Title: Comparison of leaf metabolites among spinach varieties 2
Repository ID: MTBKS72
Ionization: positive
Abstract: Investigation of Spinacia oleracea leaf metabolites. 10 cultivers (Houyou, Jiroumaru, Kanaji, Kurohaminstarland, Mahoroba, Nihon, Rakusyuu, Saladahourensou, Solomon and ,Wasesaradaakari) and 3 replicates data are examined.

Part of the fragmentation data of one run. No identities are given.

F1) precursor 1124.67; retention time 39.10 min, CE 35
1066.63 (100), 1065.75 (37), 1106.65 (27), 995.64 (7), 1105.68 (6), 1038.50 (4), 1096.69 (4), 994.75 (3)

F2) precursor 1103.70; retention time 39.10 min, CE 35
666.42 (100), 667.44 (70), 1085.61 (67), 665.52 (54), 649.21 (24), 1045.45 (23), 486.25 (18), 648.31 (18), 487.27 (17), 647.31 (14), 893.47 (12), 608.32 (12), 485.19 (12), 1044.35 (9), 339.26 (8), 835.46 (6), 340.22 (5), 1084.40 (5)

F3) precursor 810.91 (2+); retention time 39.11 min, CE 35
737.00 (100), 736.30 (98), 679.83 (53), 680.46 (41), 1164.58 (30), 787.91 (26), 722.67 (21), 666.11 (21), 1165.54 (16), 788.65 (15), 1221.60 (14), 793.19 (13), 1065.51 (13), 801.76 (8), 1222.66 (8), 994.52 (7), 727.68 (7), 1066.57 (7)

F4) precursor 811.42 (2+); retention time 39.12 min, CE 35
736.74 (100), 680.51 (41), 737.61 (24), 679.91 (21), 788.29 (14), 1165.57 (13), 722.78 (13), 666.13 (9), 1164.52 (9), 793.54 (7), 789.10 (7), 1065.55 (5), 801.79 (4), 1222.54 (4), 1066.55 (4), 723.56 (4), 1221.43 (4), 1166.62 (4)

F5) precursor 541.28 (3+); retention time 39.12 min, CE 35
736.87 (100), 491.56 (14), 509.83 (10), 525.80 (5), 680.22 (5), 583.15 (2), 497.89 (2)

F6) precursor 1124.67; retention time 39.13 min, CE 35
1066.67 (100), 1065.68 (70), 1106.68 (24), 1105.69 (17), 995.62 (7), 994.58 (5), 1096.77 (4), 1038.58 (4), 864.46 (2), 1095.52 (2)

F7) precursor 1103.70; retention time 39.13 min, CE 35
666.33 (100), 667.37 (73), 1085.65 (59), 665.41 (51), 1045.44 (35), 648.27 (32), 649.28 (30), 486.21 (27), 893.41 (21), 487.23 (20), 608.27 (14), 647.28 (11), 485.25 (10), 514.36 (10), 537.31 (7), 894.40 (7), 972.48 (7), 505.20 (6)

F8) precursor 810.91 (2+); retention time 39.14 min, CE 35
736.59 (100), 679.88 (29), 680.51 (18), 788.13 (18), 1164.51 (17), 666.11 (14), 722.62 (13), 737.44 (8), 1221.52 (8), 1165.57 (7), 793.29 (7), 1065.54 (7), 794.08 (4), 1222.58 (4), 801.88 (4), 728.20 (4), 994.44 (3), 308.26 (3)

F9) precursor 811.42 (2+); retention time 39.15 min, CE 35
737.03 (100), 680.13 (56), 736.37 (49), 788.30 (18), 1165.56 (15), 666.13 (15), 1164.58 (14), 722.70 (14), 681.05 (14), 1065.55 (9), 728.04 (9), 1222.63 (8), 793.16 (8), 801.76 (7), 1221.56 (7), 1066.50 (6), 794.00 (6), 723.61 (6)

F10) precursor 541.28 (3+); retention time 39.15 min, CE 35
736.77 (100), 491.49 (14), 509.89 (10), 680.15 (4), 525.95 (4), 498.06 (2)

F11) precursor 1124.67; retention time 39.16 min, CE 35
1066.64 (100), 1065.70 (88), 1106.71 (26), 1105.65 (19), 995.66 (7), 994.56 (6), 1038.64 (5), 1096.70 (4), 1037.61 (4), 864.58 (3), 1095.57 (3), 863.52 (2), 1062.67 (2)

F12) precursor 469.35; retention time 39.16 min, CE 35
451.46 (100), 184.18 (38), 185.06 (13), 450.82 (9), 269.49 (9), 460.86 (8), 416.63 (5), 452.27 (5), 349.24 (3), 307.48 (3), 357.09 (3), 168.96 (3), 135.29 (3), 442.00 (3), 382.36 (2), 228.15 (2), 240.59 (2), 243.26 (2)

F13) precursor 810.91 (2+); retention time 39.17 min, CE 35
736.65 (100), 680.10 (44), 1164.53 (12), 788.48 (10), 722.60 (10), 787.86 (7), 1165.60 (7), 1221.58 (7), 665.81 (7), 1065.49 (6), 793.47 (6), 680.91 (6), 666.50 (5), 801.68 (4), 994.47 (4), 727.94 (4), 1222.52 (3), 1066.52 (3)

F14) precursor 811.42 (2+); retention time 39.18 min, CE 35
737.10 (100), 680.26 (60), 736.30 (39), 788.25 (22), 1165.63 (16), 722.75 (16), 666.33 (14), 1164.58 (14), 681.05 (12), 793.73 (9), 801.87 (7), 1065.48 (7), 789.04 (7), 1066.54 (6), 1222.53 (6), 1221.56 (6), 1166.63 (5), 727.82 (5)

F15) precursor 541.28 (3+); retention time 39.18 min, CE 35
736.83 (100), 491.59 (13), 509.92 (9), 525.91 (9), 737.45 (8), 680.26 (5), 498.46 (2)

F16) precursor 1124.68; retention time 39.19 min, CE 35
1066.61 (100), 1065.63 (84), 1106.66 (27), 1105.72 (20), 995.62 (8), 994.67 (7), 1096.75 (4), 1038.65 (4), 1037.63 (4), 1095.62 (3), 864.58 (2), 863.65 (2)

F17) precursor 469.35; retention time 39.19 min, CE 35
451.33 (100), 184.08 (41), 185.19 (7), 162.09 (5), 352.12 (4), 307.21 (4), 215.30 (4), 220.32 (4), 449.33 (3), 216.06 (3), 198.95 (3), 428.04 (3), 258.38 (2)

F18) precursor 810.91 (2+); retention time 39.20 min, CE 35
736.34 (100), 737.01 (73), 679.80 (43), 680.44 (43), 788.07 (32), 1164.52 (31), 722.62 (19), 666.08 (17), 793.20 (13), 1165.52 (13), 1065.51 (11), 1221.58 (11), 1222.64 (8), 727.70 (8), 1066.55 (6), 801.64 (6), 994.45 (6), 794.03 (4)

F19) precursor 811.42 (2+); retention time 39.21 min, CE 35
737.06 (100), 680.23 (49), 788.44 (20), 1165.54 (17), 736.38 (16), 681.02 (15), 666.16 (12), 722.83 (11), 1164.52 (9), 794.09 (8), 1222.66 (7), 737.99 (6), 1066.58 (6), 802.12 (6), 1166.58 (5), 995.60 (5), 1065.54 (5), 793.37 (4)

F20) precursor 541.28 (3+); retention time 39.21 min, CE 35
736.79 (100), 491.57 (17), 509.84 (11), 737.51 (9), 525.90 (8), 680.32 (6), 498.07 (5), 482.39 (2), 626.34 (2)

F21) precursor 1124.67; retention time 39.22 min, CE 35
1066.63 (100), 1065.70 (83), 1106.68 (28), 1105.68 (19), 995.64 (7), 994.62 (6), 1038.60 (4), 1096.78 (3), 1095.74 (3), 863.51 (2), 1037.65 (2), 864.53 (2)

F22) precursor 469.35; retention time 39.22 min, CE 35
451.34 (100), 184.13 (14), 185.04 (6), 433.27 (5), 452.29 (4), 243.30 (2)

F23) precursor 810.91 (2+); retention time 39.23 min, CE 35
736.57 (100), 680.49 (29), 679.81 (26), 788.08 (20), 1164.56 (18), 722.63 (17), 737.57 (10), 665.87 (10), 1165.54 (8), 793.30 (8), 1065.47 (8), 1221.59 (7), 666.56 (6), 727.77 (5), 801.71 (5), 1066.39 (4), 1222.59 (4), 994.55 (3)

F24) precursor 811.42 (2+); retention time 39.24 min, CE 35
736.64 (100), 680.16 (48), 737.49 (25), 788.13 (19), 1164.51 (15), 666.13 (15), 722.70 (15), 1165.50 (15), 681.01 (13), 801.75 (7), 1065.49 (7), 1221.61 (6), 794.11 (6), 1222.67 (6), 793.28 (6), 727.78 (5), 788.95 (5), 1066.48 (5)

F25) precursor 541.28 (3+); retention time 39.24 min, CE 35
737.00 (100), 736.35 (27), 491.63 (17), 525.89 (8), 509.98 (7), 680.21 (6), 498.42 (3), 583.08 (3)

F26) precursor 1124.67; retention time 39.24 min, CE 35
1066.65 (100), 1065.65 (45), 1106.68 (25), 1105.65 (9), 995.63 (7), 1096.75 (3), 994.61 (3), 1038.63 (3)

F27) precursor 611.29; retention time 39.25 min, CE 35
398.25 (100), 449.23 (94), 397.25 (46), 448.27 (46), 450.21 (28), 399.28 (27), 578.31 (25), 195.00 (15), 579.37 (14), 437.19 (13), 366.32 (11), 369.24 (10), 196.09 (7), 236.24 (7), 237.25 (6), 593.29 (5), 436.23 (5), 368.16 (5)

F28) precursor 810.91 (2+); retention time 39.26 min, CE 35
736.59 (100), 679.77 (30), 680.52 (26), 788.09 (22), 1164.51 (19), 722.76 (15), 666.11 (13), 1165.56 (12), 737.46 (10), 1221.62 (8), 793.65 (7), 1065.58 (6), 727.68 (6), 1222.65 (4), 801.64 (4), 994.48 (3), 789.00 (3), 439.29 (3)

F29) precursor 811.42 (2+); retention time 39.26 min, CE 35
736.64 (100), 680.53 (37), 737.49 (23), 679.82 (23), 722.78 (16), 788.53 (13), 666.09 (12), 1165.49 (12), 1164.53 (11), 793.66 (9), 1065.49 (7), 1222.59 (7), 801.84 (6), 787.82 (6), 1066.50 (5), 1221.59 (5), 666.85 (4), 994.37 (4)

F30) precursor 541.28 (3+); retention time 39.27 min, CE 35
736.77 (100), 491.56 (13), 509.96 (13), 498.07 (5), 737.44 (5), 680.16 (5), 525.80 (4), 582.94 (4)

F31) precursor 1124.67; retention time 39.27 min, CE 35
1066.67 (100), 1065.72 (63), 1106.70 (26), 1105.66 (15), 995.58 (7), 994.54 (5), 1038.64 (4), 1096.64 (3), 1095.56 (2), 864.63 (2), 1037.65 (2)

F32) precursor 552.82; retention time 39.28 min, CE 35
541.77 (100), 538.29 (69), 324.18 (57), 481.43 (53), 438.61 (44), 533.69 (42), 474.00 (41), 494.90 (41), 211.23 (36), 536.24 (36), 529.37 (36), 425.82 (34), 456.95 (33), 542.46 (33), 532.33 (32), 498.21 (26), 495.82 (25), 472.79 (25)

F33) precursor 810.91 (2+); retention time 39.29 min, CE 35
736.57 (100), 680.07 (50), 1164.51 (18), 722.68 (13), 788.63 (11), 666.14 (10), 1165.53 (10), 737.46 (8), 787.92 (8), 1065.47 (7), 793.66 (6), 1221.46 (6), 1222.54 (5), 801.74 (4), 1066.49 (3), 680.99 (3), 727.67 (3), 1166.64 (3)

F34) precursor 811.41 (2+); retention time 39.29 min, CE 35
736.68 (100), 680.19 (49), 737.52 (20), 788.59 (16), 1164.58 (13), 666.08 (12), 1165.58 (11), 723.15 (8), 681.05 (7), 787.88 (7), 1221.60 (7), 801.88 (7), 1065.54 (6), 793.17 (6), 794.10 (5), 1066.55 (5), 1222.62 (4), 722.39 (4)

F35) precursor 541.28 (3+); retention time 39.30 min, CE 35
736.77 (100), 491.50 (17), 737.50 (7), 509.99 (7), 525.88 (6), 680.28 (5), 498.10 (4)

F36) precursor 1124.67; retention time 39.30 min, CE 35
1065.69 (100), 1066.66 (100), 1106.72 (29), 1105.70 (22), 995.64 (7), 994.62 (6), 1096.62 (4), 1038.66 (4), 1095.67 (3), 1037.63 (3), 864.60 (3), 863.56 (2)

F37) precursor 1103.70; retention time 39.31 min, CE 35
666.30 (100), 667.41 (76), 1085.73 (57), 665.29 (48), 648.30 (29), 486.32 (24), 649.29 (24), 1045.41 (23), 485.38 (14), 608.46 (12), 487.44 (12), 647.24 (10), 894.36 (9), 1044.36 (9), 1084.61 (8), 893.03 (7), 339.29 (7), 607.43 (6)

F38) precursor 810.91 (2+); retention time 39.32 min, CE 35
736.57 (100), 679.78 (29), 680.55 (27), 1164.64 (18), 788.14 (17), 722.48 (11), 737.42 (11), 1165.65 (11), 1065.48 (8), 1221.63 (8), 665.88 (7), 994.42 (6), 666.59 (6), 793.81 (5), 727.64 (5), 723.28 (5), 793.10 (4), 1066.47 (4)

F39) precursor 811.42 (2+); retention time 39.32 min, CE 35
737.06 (100), 680.50 (42), 736.36 (39), 788.67 (24), 679.85 (24), 666.26 (18), 1165.52 (17), 722.76 (16), 1164.51 (12), 793.40 (10), 801.87 (8), 787.86 (7), 1065.58 (7), 1222.59 (7), 794.17 (7), 1066.51 (6), 1221.56 (5), 1166.59 (5)

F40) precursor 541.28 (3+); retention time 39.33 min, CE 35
736.81 (100), 491.55 (12), 509.91 (6), 525.99 (6), 680.31 (5), 497.93 (4), 482.37 (2)

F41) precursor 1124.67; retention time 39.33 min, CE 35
1066.64 (100), 1065.66 (32), 1106.76 (24), 1106.01 (9), 995.69 (7), 1038.62 (5), 1096.68 (4), 994.57 (3), 1067.72 (2)

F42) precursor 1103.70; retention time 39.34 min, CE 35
666.34 (100), 667.30 (80), 1085.42 (57), 665.31 (42), 1045.37 (36), 648.31 (31), 649.31 (28), 486.34 (20), 893.47 (18), 487.32 (18), 485.31 (16), 647.36 (12), 972.51 (10), 608.28 (9), 894.34 (8), 340.26 (8), 339.15 (8), 609.22 (8)

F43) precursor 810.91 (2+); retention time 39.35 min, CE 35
736.60 (100), 680.06 (48), 788.11 (23), 1164.51 (21), 722.70 (15), 793.30 (11), 737.43 (11), 666.03 (9), 1165.58 (9), 1065.55 (8), 801.64 (8), 1221.56 (5), 680.96 (5), 994.43 (4), 1222.65 (4), 794.07 (4), 1066.48 (3), 727.65 (3)

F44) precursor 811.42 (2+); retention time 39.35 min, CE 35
736.67 (100), 680.13 (46), 737.51 (19), 1164.59 (15), 788.57 (14), 666.18 (11), 1165.64 (11), 680.98 (10), 723.06 (9), 787.90 (8), 793.22 (8), 1065.50 (8), 801.68 (7), 1066.47 (6), 722.42 (6), 794.04 (6), 1222.54 (5), 727.75 (5)

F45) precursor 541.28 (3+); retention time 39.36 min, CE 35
736.87 (100), 491.58 (11), 509.94 (8), 680.46 (5), 526.05 (4), 498.07 (3), 583.10 (2)

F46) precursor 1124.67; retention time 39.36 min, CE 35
1066.65 (100), 1065.66 (43), 1106.69 (23), 1105.72 (11), 995.62 (6), 1096.76 (3), 994.63 (3), 1038.73 (3), 1095.87 (2)

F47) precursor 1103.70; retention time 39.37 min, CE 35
666.29 (100), 667.34 (75), 1085.63 (74), 665.28 (53), 648.23 (37), 1045.35 (35), 485.39 (25), 649.33 (25), 486.29 (23), 487.39 (20), 647.20 (13), 893.41 (12), 892.65 (12), 972.61 (11), 894.42 (10), 608.26 (9), 488.33 (6), 339.13 (6)

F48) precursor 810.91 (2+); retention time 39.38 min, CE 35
736.35 (100), 680.06 (81), 737.01 (78), 788.12 (34), 1164.60 (23), 666.07 (21), 722.60 (21), 1165.57 (15), 1221.50 (12), 1065.46 (11), 793.78 (10), 1222.64 (9), 792.94 (8), 681.01 (7), 801.66 (6), 994.52 (5), 1166.57 (5), 788.92 (5)

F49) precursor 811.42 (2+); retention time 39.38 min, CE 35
736.78 (100), 680.24 (44), 737.56 (26), 788.32 (16), 1165.61 (15), 681.07 (11), 1164.51 (10), 722.90 (10), 666.72 (9), 1222.56 (7), 793.67 (7), 789.07 (7), 1066.52 (5), 1166.61 (4), 802.11 (4), 1221.57 (4), 1065.67 (4), 994.52 (3)

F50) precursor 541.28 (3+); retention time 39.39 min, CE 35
736.88 (100), 491.63 (12), 509.94 (11), 525.76 (6), 498.18 (4), 680.20 (4), 583.11 (3)

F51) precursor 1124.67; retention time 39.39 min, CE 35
1065.67 (100), 1066.65 (93), 1106.66 (24), 1105.69 (21), 994.63 (8), 995.68 (6), 1037.68 (4), 1038.67 (4), 1095.69 (4), 1096.69 (3), 863.50 (3), 864.59 (2)

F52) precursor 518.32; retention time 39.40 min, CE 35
500.33 (100), 184.16 (40)

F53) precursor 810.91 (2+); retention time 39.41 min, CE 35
736.41 (100), 680.09 (92), 737.11 (75), 1164.58 (30), 788.08 (27), 1165.66 (17), 1065.52 (17), 1221.50 (12), 793.55 (11), 665.85 (11), 666.58 (10), 1222.62 (10), 723.14 (10), 680.95 (8), 722.47 (8), 801.80 (7), 1066.49 (6), 727.64 (6)

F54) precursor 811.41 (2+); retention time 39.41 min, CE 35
736.70 (100), 680.24 (50), 737.47 (29), 788.23 (18), 722.79 (16), 1165.59 (15), 681.16 (14), 1164.52 (13), 801.91 (9), 666.57 (9), 1065.47 (7), 789.04 (7), 665.96 (6), 1222.59 (6), 794.05 (6), 793.20 (6), 1066.41 (5), 1166.53 (4)

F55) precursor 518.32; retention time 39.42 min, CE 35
500.30 (100), 184.12 (38)

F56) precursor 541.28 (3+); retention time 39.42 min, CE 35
736.84 (100), 491.53 (13), 509.92 (8), 525.84 (6), 680.32 (5), 498.04 (3), 583.22 (2), 482.27 (2)

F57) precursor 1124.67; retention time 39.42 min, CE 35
1066.63 (100), 1065.60 (83), 1106.66 (24), 1105.64 (19), 995.62 (7), 994.58 (6), 1038.64 (4), 1096.75 (4), 1037.63 (3), 1095.64 (3), 863.45 (2), 864.54 (2)

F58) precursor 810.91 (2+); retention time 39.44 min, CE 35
736.57 (100), 680.46 (28), 679.83 (26), 788.11 (21), 1164.60 (21), 666.12 (15), 737.44 (11), 1165.59 (10), 722.44 (10), 1221.56 (9), 723.20 (8), 793.24 (8), 1065.48 (7), 994.51 (5), 1222.68 (4), 308.26 (3), 794.14 (3), 801.83 (3)

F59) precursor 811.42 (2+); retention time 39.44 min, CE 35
736.74 (100), 680.20 (52), 737.54 (20), 788.71 (19), 1165.56 (16), 680.91 (12), 666.23 (11), 793.54 (10), 1164.52 (10), 722.79 (9), 1222.61 (7), 801.78 (6), 1066.54 (6), 728.06 (5), 1065.52 (5), 1221.71 (5), 1166.61 (5), 723.57 (5)

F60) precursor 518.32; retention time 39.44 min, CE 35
500.36 (100), 184.15 (37)

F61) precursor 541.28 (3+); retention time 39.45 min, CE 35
736.77 (100), 737.46 (10), 491.60 (10), 509.89 (7), 525.91 (6), 680.14 (5), 497.99 (4), 583.32 (3), 474.93 (2)

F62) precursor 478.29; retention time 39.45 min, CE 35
337.32 (100), 460.30 (5)

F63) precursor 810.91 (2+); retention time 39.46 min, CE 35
736.56 (100), 680.08 (47), 666.11 (16), 1164.51 (15), 737.43 (15), 1165.47 (11), 787.87 (11), 788.49 (10), 793.27 (10), 722.37 (7), 1065.50 (7), 723.08 (6), 1221.53 (6), 680.98 (5), 994.41 (4), 727.63 (4), 1222.57 (3), 793.99 (3)

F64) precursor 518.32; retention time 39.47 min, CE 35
500.36 (100), 184.09 (39)

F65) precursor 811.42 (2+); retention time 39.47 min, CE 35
737.06 (100), 680.30 (76), 736.31 (64), 788.18 (23), 1165.46 (19), 1164.49 (18), 666.13 (15), 722.68 (15), 793.26 (12), 801.98 (11), 1222.64 (10), 1065.44 (8), 1221.58 (8), 1066.54 (7), 994.42 (7), 788.98 (6), 794.04 (6), 1166.58 (6)

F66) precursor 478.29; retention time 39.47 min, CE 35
337.28 (100), 460.18 (4)

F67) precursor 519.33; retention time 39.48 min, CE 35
501.31 (100), 184.01 (25), 185.13 (8)

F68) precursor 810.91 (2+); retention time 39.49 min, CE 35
736.59 (100), 680.09 (54), 788.08 (17), 1164.53 (16), 722.64 (12), 737.45 (9), 1165.55 (8), 665.82 (8), 1221.61 (8), 1065.48 (7), 793.26 (6), 666.55 (6), 681.08 (5), 727.80 (4), 1066.44 (4), 793.94 (4), 1222.61 (4), 801.66 (3)

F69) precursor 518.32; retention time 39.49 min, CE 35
500.37 (100), 184.13 (36)

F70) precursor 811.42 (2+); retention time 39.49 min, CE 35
737.18 (100), 680.45 (47), 736.33 (42), 679.84 (19), 1165.52 (18), 788.58 (15), 1164.53 (15), 666.14 (14), 722.68 (12), 1222.58 (8), 787.96 (8), 801.80 (8), 1065.40 (8), 794.09 (7), 793.20 (6), 1066.47 (5), 1166.60 (5), 728.04 (4)

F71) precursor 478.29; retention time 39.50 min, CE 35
337.30 (100), 460.23 (5)

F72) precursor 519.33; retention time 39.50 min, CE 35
501.35 (100), 184.07 (29), 185.19 (6)

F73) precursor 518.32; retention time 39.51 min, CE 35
500.34 (100), 184.17 (38)

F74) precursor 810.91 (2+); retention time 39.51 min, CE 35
736.57 (100), 679.84 (28), 680.51 (27), 1164.51 (16), 788.09 (15), 737.44 (12), 666.05 (12), 793.16 (11), 1165.56 (10), 1065.50 (8), 1221.51 (7), 723.06 (5), 727.80 (5), 722.41 (5), 994.39 (4), 801.81 (4), 1222.59 (4), 1066.47 (3)
